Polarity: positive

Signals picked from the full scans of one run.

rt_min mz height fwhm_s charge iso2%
10.87 143.966 2.3e1 4 - -
10.87 130.969 2.0e1 3 - -
10.88 153.989 6.1e0 6 - -
10.89 182.992 2.7e1 4 - -
10.92 100.017 1.0e1 5 - -
10.93 505.262 1.4e1 4 - -
10.93 110.523 6.4e0 3 - -
10.93 141.001 2.3e1 9 - -
10.93 243.895 1.9e1 7 - -
10.94 102.094 1.7e1 20 - -
10.94 101.515 7.1e0 4 - -
10.95 128.954 3.0e1 10 - -
10.95 201.012 2.1e1 5 - -
10.96 184.988 2.4e1 16 - -
10.97 100.513 3.6e1 3 - -
10.98 110.022 4.6e1 36 - -
10.98 186.962 2.7e1 7 - -
10.98 334.257 1.6e1 2 - -
10.98 505.257 1.8e1 4 - -
10.99 277.223 4.4e1 5 - -
10.99 117.957 1.1e1 4 - -
11.00 111.985 1.1e1 2 - -
11.01 101.089 5.8e0 4 - -
11.03 155.002 2.4e1 7 - -
11.04 100.010 9.1e0 4 - -
11.04 115.968 2.6e1 9 - -
11.05 171.992 6.1e0 7 - -
11.06 111.521 2.1e1 10 - -
11.06 527.243 1.0e1 4 - -
11.07 186.965 2.5e1 8 - -
11.07 130.969 1.9e1 5 - -
11.08 139.990 3.8e1 11 - -
11.08 137.991 6.1e0 3 - -
11.09 110.024 3.2e1 7 - -
11.09 110.524 8.1e0 8 - -
11.09 101.073 1.3e1 4 - -
11.09 102.032 7.1e0 4 - -
11.10 579.300 3.0e1 4 - -
11.11 102.095 1.4e1 6 - -
11.11 637.213 7.1e0 5 - -
11.11 633.205 6.1e0 4 - -
11.12 632.195 5.1e0 4 - -
11.13 153.982 6.1e0 3 - -
11.14 182.986 2.8e1 6 - -
11.15 128.956 3.1e1 6 - -
11.15 635.232 1.0e1 4 - -
11.15 494.313 7.6e0 5 - -
11.15 125.968 6.1e0 4 - -
11.15 109.023 5.1e0 3 - -
11.16 143.964 2.9e1 14 - -
11.16 159.988 7.1e0 5 - -
11.17 158.967 4.3e1 24 - -
11.17 479.308 2.7e1 6 - -
11.17 155.003 2.6e1 10 - -
11.17 452.254 1.5e1 4 - -
11.19 213.894 5.1e0 5 - -
11.20 291.201 9.1e0 6 - -
11.20 158.012 7.1e0 5 - -
11.20 101.507 6.1e0 7 - -
11.20 179.001 5.1e0 6 - -
11.20 112.523 1.6e1 5 - -
11.20 100.012 1.4e1 5 - -
11.20 537.301 1.1e1 3 - -
11.20 102.029 5.1e0 6 - -
11.21 224.002 9.1e0 5 - -
11.22 114.976 6.7e0 4 - -
11.23 113.016 1.3e1 6 - -
11.24 153.993 1.0e1 5 - -
11.25 126.964 5.1e0 4 - -
11.26 243.886 1.2e1 8 - -
11.26 287.634 5.1e0 5 - -
11.26 139.991 3.4e1 4 - -
11.26 128.954 2.2e1 10 - -
11.26 241.896 1.8e1 5 - -
11.26 261.226 7.5e0 6 - -
11.27 130.973 2.3e1 17 - -
11.28 353.278 3.7e1 6 - -
11.28 102.096 1.3e1 6 - -
11.30 112.519 1.5e1 9 - -
11.31 113.021 1.4e1 4 - -
11.31 469.240 3.2e1 16 - -
11.31 505.267 1.7e1 5 - -
11.31 580.301 8.1e0 4 - -
11.33 100.016 1.2e1 4 - -
11.34 101.075 1.2e1 3 - -
11.34 139.028 5.1e0 6 - -
11.34 153.006 5.1e0 2 - -
11.35 143.965 2.2e1 7 - -
11.35 443.205 5.1e0 6 - -
11.37 579.298 2.9e1 4 - -
11.37 113.018 1.2e1 6 - -
11.37 633.171 8.1e0 3 - -
11.39 185.991 9.1e0 3 - -
11.39 101.510 6.1e0 5 - -
11.40 139.990 3.0e1 7 - -
11.40 102.093 1.9e1 4 - -
11.40 137.968 1.1e1 3 - -
11.40 260.893 7.1e0 5 - -
11.41 201.014 1.7e1 3 - -
11.41 507.281 1.6e1 9 - -
